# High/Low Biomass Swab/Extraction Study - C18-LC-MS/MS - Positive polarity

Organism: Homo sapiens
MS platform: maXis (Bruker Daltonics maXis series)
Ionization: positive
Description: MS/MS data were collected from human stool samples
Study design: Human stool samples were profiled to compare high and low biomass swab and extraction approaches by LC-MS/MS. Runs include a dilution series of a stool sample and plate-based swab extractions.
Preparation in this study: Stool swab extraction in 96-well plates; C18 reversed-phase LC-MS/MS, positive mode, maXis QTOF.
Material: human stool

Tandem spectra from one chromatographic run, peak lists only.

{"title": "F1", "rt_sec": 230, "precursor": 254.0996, "ions": {"85.099": 434,"97.097": 521,"123.040": 391,"142.087": 382,"159.003": 304,"163.080": 287,"164.038": 43,"167.062": 278,"172.095": 973,"172.983": 148,"186.117": 252,"186.136": 104,"191.912": 70,"193.978": 321,"194.000": 382,"194.094": 348,"195.134": 356,"196.046": 382,"204.091": 513,"207.093": 252,"208.928": 721,"209.248": 417,"212.012": 426,"212.032": 443,"212.951": 348,"213.013": 999,"221.877": 148,"229.948": 278,"230.011": 426,"239.132": 834,"252.155": 295,"254.103": 791}}

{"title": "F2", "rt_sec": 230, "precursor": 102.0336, "ions": {"79.017": 725,"79.114": 67,"82.024": 123,"84.006": 168,"84.959": 134,"87.921": 182,"88.023": 999,"88.119": 45,"91.034": 201,"91.982": 109,"97.028": 283}}

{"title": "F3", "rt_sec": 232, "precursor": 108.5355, "ions": {"79.018": 526,"82.013": 505,"95.034": 841,"96.005": 147,"97.026": 673,"97.989": 999,"106.034": 673}}

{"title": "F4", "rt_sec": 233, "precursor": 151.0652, "ions": {"89.056": 999,"97.987": 337,"101.031": 568,"110.007": 463,"122.014": 379,"128.023": 641,"128.965": 589,"132.967": 704,"139.107": 273,"149.052": 631}}

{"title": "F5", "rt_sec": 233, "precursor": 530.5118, "ions": {"135.004": 437,"178.133": 382,"178.999": 375,"212.936": 406,"217.105": 453,"229.918": 351,"233.076": 367,"242.064": 320,"252.048": 359,"267.048": 437,"284.993": 359,"310.007": 460,"311.977": 351,"337.197": 382,"338.992": 359,"357.895": 453,"362.029": 421,"412.938": 398,"427.277": 359,"427.939": 414,"445.065": 351,"451.125": 351,"453.518": 359,"468.312": 375,"471.277": 375,"498.488": 999,"499.518": 367,"505.173": 460,"510.159": 351,"511.002": 398,"511.192": 375,"511.988": 421,"519.004": 476,"519.569": 437,"523.970": 375,"528.508": 484}}

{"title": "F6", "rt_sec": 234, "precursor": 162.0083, "ions": {"84.960": 222,"101.011": 542,"102.075": 530,"103.047": 432,"105.037": 691,"116.018": 518,"119.044": 444,"121.973": 469,"122.047": 592,"127.093": 530,"129.053": 666,"137.055": 691,"139.978": 715,"140.980": 925,"142.977": 160,"143.992": 691,"144.008": 999,"156.986": 925,"159.018": 765,"162.006": 592}}

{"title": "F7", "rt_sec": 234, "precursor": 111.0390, "ions": {"79.018": 500,"94.952": 96,"99.014": 999}}

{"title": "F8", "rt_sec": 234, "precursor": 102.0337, "ions": {"75.012": 124,"75.036": 72,"79.017": 778,"84.960": 66,"88.023": 999,"88.946": 58,"88.966": 31,"91.028": 116,"93.113": 101,"97.030": 303,"99.879": 33,"100.032": 186}}

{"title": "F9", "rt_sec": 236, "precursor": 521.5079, "ions": {"133.091": 616,"166.087": 676,"212.070": 555,"231.053": 656,"232.967": 464,"234.076": 434,"296.125": 434,"302.032": 424,"313.204": 444,"319.019": 696,"321.210": 535,"325.074": 474,"330.227": 646,"375.148": 585,"378.355": 545,"388.363": 717,"416.059": 504,"419.220": 504,"433.050": 494,"435.889": 484,"442.487": 666,"465.528": 545,"474.962": 535,"479.962": 999,"489.482": 424,"498.492": 989,"499.000": 626,"499.508": 605,"501.213": 444,"507.501": 777,"507.997": 535,"508.512": 414,"510.033": 585,"513.271": 979,"519.316": 444,"519.959": 444}}

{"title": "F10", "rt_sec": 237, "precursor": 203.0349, "ions": {"84.958": 724,"86.017": 72,"97.991": 999,"109.098": 565,"125.966": 593,"127.102": 782,"131.091": 811,"136.078": 507,"143.110": 623,"143.997": 724,"144.100": 434,"158.049": 883,"160.980": 623,"162.008": 854,"162.907": 318,"164.023": 912,"175.034": 927,"176.006": 593,"182.044": 680,"183.940": 608,"184.205": 680,"185.018": 680,"185.115": 753}}

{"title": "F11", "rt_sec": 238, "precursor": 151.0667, "ions": {"88.012": 610,"92.906": 714,"105.962": 493,"110.009": 389,"115.056": 156,"116.996": 117,"128.050": 700,"129.042": 389,"132.004": 947,"137.059": 999,"138.047": 765,"139.854": 324,"140.047": 636,"149.063": 661}}

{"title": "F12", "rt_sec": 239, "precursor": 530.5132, "ions": {"154.085": 589,"201.052": 515,"227.927": 505,"241.004": 494,"254.097": 641,"261.117": 536,"283.163": 558,"289.021": 463,"299.044": 547,"322.944": 558,"324.082": 599,"341.971": 715,"356.873": 579,"368.871": 463,"377.903": 494,"379.024": 589,"379.144": 515,"384.474": 463,"385.895": 547,"394.882": 484,"395.487": 810,"407.008": 683,"407.980": 641,"438.059": 484,"441.022": 484,"443.175": 452,"459.862": 641,"473.918": 452,"488.700": 473,"491.094": 442,"501.663": 568,"510.492": 778,"511.021": 547,"518.990": 463,"519.029": 999,"520.009": 694}}

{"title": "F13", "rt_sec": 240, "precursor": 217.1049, "ions": {"88.076": 124,"90.975": 115,"97.993": 102,"120.048": 132,"134.939": 74,"141.992": 106,"144.068": 117,"146.963": 146,"148.970": 78,"153.126": 87,"153.934": 63,"154.997": 102,"155.059": 104,"158.079": 65,"160.077": 93,"160.987": 72,"164.074": 104,"172.090": 78,"174.955": 98,"179.002": 69,"182.093": 43,"184.121": 146,"185.857": 80,"191.120": 91,"193.010": 209,"194.003": 43,"194.943": 61,"194.976": 87,"195.046": 130,"199.045": 76,"199.098": 67,"201.061": 93,"204.154": 126,"207.165": 39,"214.023": 100,"217.104": 999}}

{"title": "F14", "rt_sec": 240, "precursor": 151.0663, "ions": {"88.989": 552,"89.064": 504,"101.034": 552,"105.074": 292,"106.034": 235,"107.088": 999,"107.956": 122,"108.093": 479,"110.009": 430,"112.994": 292,"116.970": 487,"127.986": 487,"128.016": 869,"132.006": 374,"133.079": 455,"133.969": 349,"137.042": 382,"140.058": 422,"140.949": 179,"149.070": 398}}

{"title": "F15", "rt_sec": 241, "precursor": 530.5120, "ions": {"130.083": 401,"167.085": 580,"185.018": 419,"188.922": 518,"200.903": 410,"207.042": 366,"229.051": 464,"233.082": 526,"247.936": 357,"311.107": 544,"311.248": 464,"321.210": 500,"321.966": 490,"341.978": 455,"355.912": 384,"367.017": 384,"371.185": 357,"381.214": 482,"390.152": 464,"391.233": 437,"400.051": 401,"407.165": 455,"423.403": 598,"438.234": 500,"447.985": 553,"457.422": 401,"459.257": 437,"472.059": 366,"481.471": 473,"496.302": 508,"510.025": 669,"519.005": 999,"520.050": 455,"528.001": 366,"528.540": 544,"528.984": 473}}

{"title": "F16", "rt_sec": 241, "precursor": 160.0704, "ions": {"101.948": 476,"113.960": 353,"137.989": 999,"141.959": 330,"142.965": 430,"147.979": 169,"148.066": 423}}

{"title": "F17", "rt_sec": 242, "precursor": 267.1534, "ions": {"99.931": 192,"105.045": 243,"111.092": 192,"130.884": 168,"133.079": 110,"137.137": 175,"152.014": 144,"163.108": 120,"164.036": 188,"172.090": 154,"186.104": 127,"197.011": 130,"198.957": 127,"208.010": 171,"225.042": 113,"229.072": 106,"232.048": 181,"233.997": 260,"245.098": 178,"249.136": 168,"250.116": 178,"254.113": 110,"256.021": 51,"267.157": 999}}

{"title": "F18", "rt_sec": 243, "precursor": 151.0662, "ions": {"89.920": 114,"90.899": 105,"92.032": 561,"95.084": 254,"97.993": 614,"105.067": 447,"109.046": 719,"110.008": 999,"112.092": 237,"118.028": 456,"124.988": 368,"128.018": 438,"128.045": 500,"129.017": 438,"132.004": 315,"135.997": 543,"140.061": 228,"141.954": 500,"146.028": 280}}

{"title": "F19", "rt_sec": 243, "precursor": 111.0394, "ions": {"79.020": 639,"87.002": 999,"88.005": 539,"88.023": 759,"90.891": 230,"90.935": 180,"94.050": 509,"97.026": 549,"98.026": 719,"99.011": 639,"100.010": 739}}

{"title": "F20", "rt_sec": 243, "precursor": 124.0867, "ions": {"81.013": 317,"90.084": 360,"91.032": 390,"92.023": 207,"101.029": 396,"112.035": 250,"124.086": 999}}

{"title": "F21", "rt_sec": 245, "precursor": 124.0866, "ions": {"88.022": 299,"91.025": 594,"105.031": 227,"107.062": 261,"113.032": 169,"124.086": 999}}

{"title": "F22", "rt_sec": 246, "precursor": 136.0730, "ions": {"94.065": 435,"133.066": 637,"136.072": 999}}

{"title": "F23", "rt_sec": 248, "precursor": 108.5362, "ions": {"79.015": 512,"86.004": 281,"88.022": 396,"97.029": 999,"98.024": 91}}

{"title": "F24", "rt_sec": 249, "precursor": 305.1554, "ions": {"113.062": 432,"121.028": 403,"158.079": 144,"172.098": 567,"191.024": 432,"193.087": 432,"200.104": 557,"208.056": 500,"213.093": 451,"214.008": 509,"218.050": 538,"224.038": 394,"230.120": 624,"248.108": 365,"263.139": 461,"263.162": 269,"264.085": 221,"264.900": 471,"281.000": 403,"285.245": 403,"303.142": 423,"305.159": 999}}

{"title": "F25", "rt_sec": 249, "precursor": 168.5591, "ions": {"98.955": 611,"105.034": 958,"109.077": 638,"110.018": 999,"114.018": 763,"123.115": 361,"123.906": 749,"126.948": 513,"126.987": 680,"128.016": 846,"128.988": 971,"136.082": 638,"139.046": 902,"144.962": 513,"146.027": 721,"151.196": 430,"152.105": 319,"156.061": 763}}

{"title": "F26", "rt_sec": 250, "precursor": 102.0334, "ions": {"79.019": 746,"79.085": 32,"82.019": 170,"84.962": 155,"88.023": 999,"88.117": 37,"97.028": 328,"99.917": 23,"100.096": 75}}

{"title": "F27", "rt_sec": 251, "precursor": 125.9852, "ions": {"84.957": 999,"85.081": 245,"100.991": 417,"101.938": 291,"102.121": 192,"102.971": 291,"109.062": 318,"115.030": 337,"124.052": 318}}

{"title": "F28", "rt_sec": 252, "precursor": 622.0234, "ions": {"80.061": 301,"155.054": 325,"167.052": 313,"188.957": 355,"191.111": 266,"202.980": 355,"204.979": 236,"205.041": 248,"216.125": 372,"227.018": 296,"233.076": 301,"248.980": 242,"269.932": 278,"287.927": 296,"307.185": 284,"320.128": 248,"337.117": 290,"338.110": 254,"342.228": 260,"375.217": 266,"377.219": 278,"387.466": 278,"393.970": 230,"414.981": 367,"426.259": 284,"428.985": 266,"455.957": 331,"457.006": 230,"504.235": 242,"520.390": 236,"532.579": 378,"539.087": 248,"565.541": 266,"592.057": 319,"617.614": 284,"622.029": 999}}

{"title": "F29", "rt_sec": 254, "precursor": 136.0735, "ions": {"83.088": 207,"124.134": 98,"125.031": 261,"136.073": 999}}

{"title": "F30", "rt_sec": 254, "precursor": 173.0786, "ions": {"76.103": 301,"87.041": 439,"97.062": 148,"104.008": 208,"111.970": 236,"114.098": 314,"131.974": 185,"132.002": 259,"134.033": 328,"145.022": 194,"150.014": 217,"152.038": 185,"155.105": 259,"156.115": 194,"156.988": 79,"165.010": 23,"173.079": 999}}

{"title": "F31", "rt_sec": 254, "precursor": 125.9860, "ions": {"84.961": 999,"85.062": 370,"97.097": 333,"98.985": 278,"104.037": 469,"106.023": 351,"107.060": 339,"112.144": 55,"115.045": 210,"115.062": 130,"118.998": 247,"124.034": 247,"124.050": 524}}

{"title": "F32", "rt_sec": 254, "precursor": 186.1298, "ions": {"84.958": 296,"97.993": 618,"99.062": 237,"99.967": 322,"105.033": 500,"116.003": 283,"118.966": 230,"125.983": 427,"126.999": 276,"127.093": 276,"129.969": 237,"139.086": 230,"140.004": 315,"142.994": 302,"143.082": 342,"144.000": 408,"144.018": 204,"144.988": 348,"145.107": 223,"146.055": 480,"146.951": 368,"156.021": 381,"158.011": 250,"162.008": 500,"163.114": 966,"164.003": 263,"164.089": 329,"164.115": 145,"175.118": 177,"176.037": 434,"180.014": 335,"181.024": 177,"181.123": 223,"183.116": 145,"186.130": 999}}

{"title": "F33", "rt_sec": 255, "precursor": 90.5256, "ions": {"78.953": 59,"79.016": 999,"88.024": 984}}

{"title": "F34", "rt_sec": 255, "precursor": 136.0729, "ions": {"94.063": 345,"97.993": 331,"100.973": 431,"109.970": 352,"117.041": 316,"124.048": 388,"128.863": 489,"136.074": 999}}

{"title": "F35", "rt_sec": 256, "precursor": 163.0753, "ions": {"84.958": 818,"92.026": 874,"99.041": 666,"102.991": 749,"105.034": 874,"107.047": 790,"116.990": 652,"117.953": 388,"120.982": 583,"121.977": 458,"122.047": 305,"128.050": 721,"131.000": 874,"138.049": 652,"139.980": 943,"144.030": 707,"146.022": 916,"150.842": 291,"151.035": 735,"151.055": 832,"157.016": 680,"163.078": 999}}

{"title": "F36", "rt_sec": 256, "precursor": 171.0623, "ions": {"79.032": 574,"97.991": 333,"125.962": 99,"126.165": 99,"130.012": 517,"131.928": 482,"131.994": 340,"143.067": 347,"153.944": 361,"157.018": 333,"169.060": 439,"171.063": 999}}

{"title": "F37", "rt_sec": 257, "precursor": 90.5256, "ions": {"79.019": 443,"79.062": 82,"87.001": 71,"88.022": 999}}

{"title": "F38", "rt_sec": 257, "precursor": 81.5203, "ions": {"79.018": 999}}

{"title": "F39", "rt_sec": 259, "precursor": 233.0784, "ions": {"86.096": 75,"87.041": 73,"97.995": 33,"100.993": 43,"105.035": 50,"128.936": 26,"133.959": 43,"140.004": 39,"147.182": 91,"157.028": 72,"157.854": 49,"169.986": 25,"172.095": 206,"173.098": 77,"184.099": 40,"190.005": 27,"191.959": 41,"195.123": 64,"198.036": 65,"205.073": 58,"206.976": 34,"207.056": 40,"207.060": 32,"207.072": 53,"209.070": 58,"211.928": 49,"214.098": 45,"215.191": 26,"217.111": 58,"218.122": 76,"219.064": 53,"221.072": 56,"233.078": 999}}

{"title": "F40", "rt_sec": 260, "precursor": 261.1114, "ions": {"116.000": 657,"128.949": 742,"133.890": 728,"146.113": 285,"149.067": 642,"150.896": 557,"160.093": 670,"162.005": 785,"172.095": 528,"174.992": 699,"177.984": 456,"179.993": 442,"186.109": 999,"197.008": 699,"203.033": 657,"207.079": 728,"207.142": 571,"220.998": 271,"234.295": 171,"254.218": 257,"259.091": 542,"259.113": 756}}
